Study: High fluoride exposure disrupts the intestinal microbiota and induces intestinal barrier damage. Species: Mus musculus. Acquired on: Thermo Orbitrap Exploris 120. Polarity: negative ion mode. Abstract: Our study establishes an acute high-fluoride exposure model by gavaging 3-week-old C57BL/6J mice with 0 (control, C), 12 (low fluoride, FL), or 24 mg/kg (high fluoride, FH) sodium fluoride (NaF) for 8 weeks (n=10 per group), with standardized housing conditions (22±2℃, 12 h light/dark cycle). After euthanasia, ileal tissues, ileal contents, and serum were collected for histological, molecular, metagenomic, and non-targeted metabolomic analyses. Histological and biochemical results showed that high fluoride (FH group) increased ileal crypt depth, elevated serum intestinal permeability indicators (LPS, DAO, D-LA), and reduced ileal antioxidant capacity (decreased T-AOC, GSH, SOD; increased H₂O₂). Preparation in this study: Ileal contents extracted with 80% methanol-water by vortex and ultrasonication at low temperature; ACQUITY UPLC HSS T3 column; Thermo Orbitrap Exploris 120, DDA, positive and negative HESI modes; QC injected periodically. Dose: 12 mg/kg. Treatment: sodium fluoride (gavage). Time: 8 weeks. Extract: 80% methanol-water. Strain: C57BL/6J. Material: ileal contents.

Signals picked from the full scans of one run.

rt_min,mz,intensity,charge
3.95,594.2414,1.3e6,-
3.95,128.8222,2.1e6,-
3.96,612.2524,2.0e6,-
3.96,389.1623,1.7e6,-
3.99,128.8226,3.1e6,-
4.01,514.5728,2.8e6,-
4.01,75.1489,2.6e6,-
4.03,259.0638,2.0e6,-
4.04,614.2071,2.5e6,-
4.04,433.1129,2.4e6,-
4.04,532.2811,2.5e6,-
4.06,526.2456,2.3e6,-
4.06,128.3167,9.4e5,-
4.07,529.2664,2.2e6,-
4.07,954.4584,1.1e6,-
4.07,863.2800,2.9e6,-
4.07,864.3305,2.6e6,-
4.07,393.1944,2.5e6,-
4.07,128.0649,1.9e6,-
4.08,511.9762,2.5e6,-
4.08,834.3180,2.4e6,1
4.08,353.0487,2.4e6,-
4.08,389.1630,2.4e6,-
4.08,128.3190,2.1e6,-
4.08,952.4611,1.6e6,-
4.08,441.1763,1.5e6,-
4.08,434.2204,1.4e6,-
4.08,423.0739,1.3e6,-
4.09,352.1211,2.1e6,-
4.09,75.0085,2.0e6,-
4.09,339.0328,1.0e6,-
4.09,275.0953,1.2e6,-
4.10,366.1007,3.0e6,1
4.10,364.9959,1.9e6,-
4.10,415.1972,1.0e6,-
4.11,351.0076,1.6e6,-
4.11,356.1523,1.6e6,-
4.11,416.9939,8.0e5,-
4.11,653.3392,8.8e5,-
4.11,235.0635,5.2e5,-
4.12,393.0639,1.4e6,-
4.12,484.2370,1.1e6,-
4.13,208.4953,2.1e6,-
4.13,498.2409,1.5e6,-
4.13,343.2115,9.9e5,-
4.13,101.0241,7.8e5,-
4.13,225.0611,7.1e5,-
4.13,160.8415,1.1e6,-
4.14,377.0688,2.5e6,-
4.14,215.0015,2.3e6,-
4.14,345.2273,1.4e6,-
4.14,484.2730,7.7e5,-
4.14,411.2043,6.3e5,-
4.14,491.2843,1.4e6,-
4.14,162.8386,9.4e5,-
4.15,288.6188,2.0e6,-
4.15,494.3114,1.8e6,-
4.15,341.1051,1.0e6,-
4.15,469.2796,1.7e6,-
4.15,418.2799,9.3e5,-
4.15,522.2355,8.3e5,-
4.15,74.1545,7.3e5,-
4.15,524.2676,6.3e5,-
4.15,416.2097,3.8e5,-
4.16,197.8074,2.9e6,-
4.16,423.6443,2.8e6,2
4.16,129.0553,9.0e5,-
4.16,437.1801,7.9e5,-
4.16,195.8103,2.2e6,-
4.16,199.8045,1.3e6,-
4.16,423.2741,9.4e5,-
4.16,367.2117,5.6e5,-
4.16,358.1685,4.6e5,-
4.16,367.1747,1.4e6,-
4.16,327.2170,8.7e5,-
4.16,500.2664,8.0e5,-
4.16,509.2590,5.4e5,-
4.16,289.1204,4.8e5,-
4.17,364.1785,1.3e6,-
4.17,469.3385,7.4e5,-
4.17,480.7074,5.1e5,-
4.17,296.1213,3.6e5,-
4.17,597.2398,1.3e6,-
4.17,616.2214,1.1e6,-
4.17,637.2830,7.1e5,-
4.17,415.1024,6.9e5,-
4.18,458.2747,2.9e6,1
4.18,524.2979,1.1e6,-
4.18,385.1855,7.2e5,-
4.18,493.2994,5.6e5,-
4.18,305.1240,5.1e5,-
4.18,448.2362,2.4e6,1
4.18,628.8070,1.9e6,2
4.18,677.3534,1.9e6,-
4.18,539.2846,1.7e6,-
4.18,405.1582,1.7e6,-
4.18,473.2567,1.4e6,-
4.18,208.9915,1.3e6,-
4.18,508.7569,1.2e6,-
4.18,635.7965,1.1e6,-
4.18,74.1546,9.9e5,-
4.18,572.3248,8.0e5,-
4.19,134.8943,2.2e6,-
4.19,116.9282,2.1e6,-
4.19,774.8638,1.4e6,2
4.19,661.3436,1.3e6,-
4.19,201.1126,9.6e5,-
4.19,391.1898,3.1e6,-
4.19,544.2940,2.2e6,-
4.19,100.9333,1.3e6,-
4.19,702.2793,1.2e6,-
4.19,144.9231,8.8e5,-
4.19,128.0681,7.6e5,-
4.20,979.5906,1.7e6,-
4.20,391.1768,2.9e6,-
4.20,598.2121,2.6e6,-
4.20,418.2256,2.1e6,-
4.21,393.1933,1.9e6,-
4.21,221.0846,1.6e6,-
4.22,483.2043,2.5e6,-
4.22,128.6971,1.8e6,-
4.23,410.1922,3.2e6,-
4.23,512.2428,2.8e6,-
4.25,554.7638,2.9e6,-
4.26,484.2734,3.0e6,-
4.29,979.5907,2.2e6,-
4.29,408.1762,2.1e6,-
4.29,547.2912,1.4e6,-
4.30,492.2408,2.1e6,-
4.30,221.0848,1.6e6,-
4.30,297.1063,1.4e6,-
4.30,514.4469,2.7e6,-
4.30,410.1920,1.9e6,-
4.30,527.2653,2.3e6,-
4.30,465.3044,2.0e6,-
4.31,329.1055,2.3e6,-
4.31,298.6170,2.1e6,-
4.31,207.0506,1.7e6,-
4.31,514.1602,2.1e6,-
4.31,351.0534,2.1e6,-
4.31,514.1315,1.7e6,-
4.31,101.0240,1.1e6,-
4.32,287.6109,2.9e6,-
4.32,528.2635,2.9e6,-
4.32,498.3129,1.4e6,-
4.33,296.6382,2.0e6,-
4.33,465.2244,1.3e6,-
4.34,208.4952,1.9e6,-
4.34,87.0086,1.7e6,-
4.34,550.2822,2.0e6,-
4.34,75.0086,1.8e6,-
4.34,555.2622,1.1e6,-
4.35,415.1960,3.0e6,-
4.35,469.2067,3.0e6,1
4.35,984.4998,1.4e6,1
4.35,649.3946,1.0e6,-
4.35,512.2426,6.9e5,-
4.35,468.2156,1.9e6,-
4.35,427.1963,9.7e5,-
4.35,296.5875,9.1e5,-
4.35,387.2016,6.7e5,-
4.36,582.2722,1.5e6,-
4.36,662.2143,1.0e6,-
4.36,215.0014,9.3e5,-
4.36,296.4835,4.5e5,-
4.36,531.7232,1.3e6,-
4.36,346.5784,8.2e5,-
4.36,944.5023,8.2e5,-
4.36,440.2640,4.5e5,-
4.37,918.5601,1.1e6,-
4.37,511.7272,7.6e5,-
4.37,445.1525,7.1e5,-
4.37,429.2119,2.7e6,-
4.37,498.7545,2.0e6,2
4.37,511.2910,5.5e5,-
4.37,623.3424,4.4e5,-
4.37,329.2325,2.1e6,1
4.37,639.2982,1.6e6,-
4.37,460.7281,1.5e6,-
4.37,361.2009,1.5e6,-
4.37,161.0451,1.2e6,-
4.37,225.0611,6.6e5,-
4.37,497.3002,4.7e5,-
4.37,655.2931,4.6e5,-
4.38,469.7344,1.8e6,2
4.38,485.2204,1.8e6,-
4.38,503.2486,1.2e6,-
4.38,649.3582,8.9e5,-
4.38,668.3641,7.3e5,-
4.38,542.3140,7.1e5,-
4.38,533.3014,6.6e5,-
4.38,679.3693,4.0e5,-
4.38,286.6031,3.0e6,-
4.38,365.2322,2.0e6,1
4.38,510.2886,1.9e6,-
4.38,609.3619,1.4e6,1
4.38,656.2726,6.6e5,-
4.38,201.8015,6.3e5,-
4.38,599.3415,5.7e5,-
4.38,464.3000,5.4e5,-
4.39,509.2754,2.4e6,-
4.39,508.2732,8.4e5,-
4.39,840.3962,6.8e5,-
4.39,542.2794,4.5e5,-
4.39,494.3104,3.2e6,1
4.39,598.2129,2.2e6,1
4.39,478.3162,1.1e6,-
4.39,507.2722,7.1e5,-
4.39,401.2170,7.1e5,-
4.39,128.0350,3.6e5,-
4.40,467.2638,2.1e6,1
4.40,547.2923,1.4e6,-
4.40,208.9914,9.1e5,-
4.40,553.3365,9.0e5,-
4.40,421.2586,7.0e5,-
4.40,502.2903,6.7e5,-
4.40,155.8652,6.7e5,-
4.40,492.2412,6.1e5,-
4.40,544.7773,5.8e5,-
4.40,526.2832,5.2e5,-
4.40,462.0517,4.1e5,-
4.40,647.3404,1.0e6,-
4.40,303.6239,8.6e5,-
4.40,507.7499,8.0e5,-
4.40,553.2257,4.1e5,-
4.40,314.6163,3.5e5,-
4.41,296.5937,1.9e6,-
4.41,498.2395,1.1e6,-
4.41,287.1048,1.1e6,-
4.41,677.3524,8.2e5,-
4.41,582.7514,7.9e5,-
4.41,701.3100,7.1e5,-
4.41,590.2092,6.4e5,-
4.41,486.2240,5.4e5,-
4.41,512.2431,4.8e5,-
4.41,129.0190,4.7e5,-
4.41,568.2942,3.7e5,-
4.41,605.2524,1.2e6,2
4.41,215.1282,5.3e5,-
4.41,497.2011,5.3e5,-
4.41,405.1573,4.5e5,-
4.41,391.1611,4.0e5,-
4.42,467.2405,1.4e6,-
4.42,153.8682,1.2e6,-
4.42,387.1472,6.2e5,-
4.42,566.2747,6.2e5,-
4.42,402.2311,5.0e5,-
4.42,453.2840,1.2e6,1
4.42,277.7695,8.7e5,-
4.42,279.7662,7.2e5,-
4.42,484.2733,5.4e5,-
4.42,465.2468,5.2e5,-
4.42,688.3324,5.0e5,-
4.42,415.1782,4.6e5,-
4.43,416.2463,6.7e5,-
4.43,431.8827,6.5e5,-
4.43,117.0190,5.6e5,-
4.43,495.2218,5.2e5,-
4.43,675.3365,4.5e5,-
4.43,495.3329,4.4e5,-
4.43,511.3267,4.4e5,-
4.43,971.4829,4.3e5,-
4.43,131.0346,3.9e5,-
4.43,508.7562,3.9e5,-
4.43,431.6421,3.1e6,2
4.43,552.3000,1.7e6,-
4.43,469.2796,1.1e6,-
4.43,582.2471,1.1e6,-
4.43,449.1822,7.5e5,1
4.43,548.2435,6.3e5,1
4.43,407.2787,5.9e5,-
4.43,341.1958,5.4e5,-
4.43,405.1749,4.6e5,-
4.43,235.0642,4.6e5,-
4.43,441.2953,4.4e5,-
4.44,367.2246,2.1e6,1
4.44,423.2859,1.8e6,1
4.44,394.2435,1.7e6,1
4.44,476.3006,1.7e6,1
4.44,431.1732,1.2e6,1
4.44,839.8954,6.4e5,-
4.44,492.0882,5.1e5,-
4.44,494.0855,4.3e5,-
4.44,500.7590,4.1e5,-
4.44,74.1546,4.0e5,-
4.44,393.1738,7.9e5,-
4.44,317.1598,7.2e5,-
4.44,462.2848,6.9e5,-
4.44,429.8857,5.5e5,-
4.44,535.2701,3.6e5,-
4.45,616.2218,9.3e5,-
4.45,555.7773,4.4e5,-
4.45,517.3160,2.4e6,1
4.45,242.1755,2.2e6,1
4.45,556.3303,1.9e6,1
4.45,612.2600,1.2e6,2
4.45,445.2434,3.5e5,-
4.45,530.2854,2.6e6,-
4.45,661.3581,2.5e6,1
4.45,589.2576,1.6e6,2
4.45,442.2799,1.3e6,1
4.45,569.3318,1.3e6,1
4.45,341.0722,1.1e6,-
4.45,296.5874,4.6e5,-
4.45,416.9945,4.0e5,-
4.45,489.2410,3.8e5,-
4.46,551.2792,1.4e6,-
4.46,627.7985,6.5e5,2
4.46,426.2851,6.1e5,-
4.46,402.1945,5.6e5,-
4.46,283.1909,5.3e5,-
4.46,673.2901,3.6e5,-
4.46,251.0953,2.2e6,1
4.46,490.2470,1.4e6,1
4.46,73.7088,7.9e5,-
4.46,763.2989,6.6e5,1
4.46,416.2102,6.4e5,-
4.46,439.1782,5.7e5,-
4.46,252.0728,5.7e5,-
4.46,583.2519,4.5e5,-
4.46,414.2308,4.4e5,-
4.46,955.4892,3.8e5,-
4.46,774.8641,3.5e5,-
4.47,295.1021,1.5e6,-
4.47,556.2947,9.8e5,-
4.47,451.2692,3.9e5,1
4.47,417.2484,1.3e6,1
4.47,508.3271,1.2e6,1
4.47,810.8750,1.1e6,2
4.47,417.1580,5.7e5,-
4.47,353.2326,5.3e5,-
4.47,613.2628,3.9e5,-
4.47,346.1683,3.7e5,-
4.48,373.2584,1.5e6,1
4.48,374.1715,6.5e5,-
4.48,468.2162,5.2e5,-
4.48,623.3780,4.7e5,1
4.48,493.2066,4.2e5,-
4.48,330.1372,6.7e5,-
4.48,633.3269,6.0e5,1
4.48,503.3207,5.0e5,-
4.48,491.1035,4.5e5,-
4.49,490.0737,6.8e5,-
4.49,619.3045,6.8e5,1
4.49,460.7282,5.4e5,-
4.49,463.2365,5.4e5,-
4.49,431.2278,5.1e5,-
4.49,373.1679,3.0e6,-
4.49,392.2277,2.2e6,1
4.49,429.1575,2.1e6,1
4.49,659.4721,1.1e6,1
4.49,296.5937,9.9e5,-
4.49,397.2196,6.9e5,-
4.49,509.2401,6.2e5,-
4.49,828.5264,6.1e5,1
4.49,481.2069,4.8e5,-
4.49,368.1528,3.9e5,-
4.49,448.1312,3.5e5,-
4.50,483.2222,5.8e5,-
4.50,492.0711,5.4e5,-
4.50,454.0970,4.3e5,-
4.50,583.3111,4.1e5,-
4.50,653.3536,4.0e5,-
4.50,199.8045,2.1e6,-
4.50,447.1683,7.2e5,1
4.50,826.5119,4.8e5,1
4.50,655.3683,4.1e5,1
4.50,283.1543,3.7e5,-
4.50,299.1316,3.5e5,-
4.51,544.2578,2.9e6,-
4.51,301.2011,1.6e6,1
4.51,481.3158,8.2e5,1
4.51,458.3111,4.7e5,-
4.51,227.1284,3.9e5,-
4.51,794.5404,6.9e5,1
4.51,635.3420,5.2e5,1
4.51,569.2486,3.9e5,-
4.52,561.3090,9.5e5,-
4.52,570.3092,7.4e5,-
4.52,979.5914,1.1e6,1
4.52,469.2253,1.0e6,1
4.52,929.6085,8.6e5,1
4.52,499.2721,7.9e5,-
4.52,541.2647,7.7e5,1
4.52,567.2444,6.6e5,2
4.52,420.2416,6.1e5,-
4.52,637.3577,5.0e5,1
4.52,590.2470,4.5e5,-
4.52,502.2750,3.5e5,-
4.52,564.2260,3.2e6,1
4.52,500.2755,1.1e6,-
4.52,961.5803,1.1e6,1
4.52,528.2686,6.3e5,2
4.52,473.2563,5.8e5,-
4.52,478.3159,4.7e5,1
4.52,534.2887,3.6e5,-
4.53,553.3007,7.1e5,-
4.53,400.2692,6.4e5,-
4.53,597.1992,4.2e5,-
4.53,527.2949,3.9e5,-
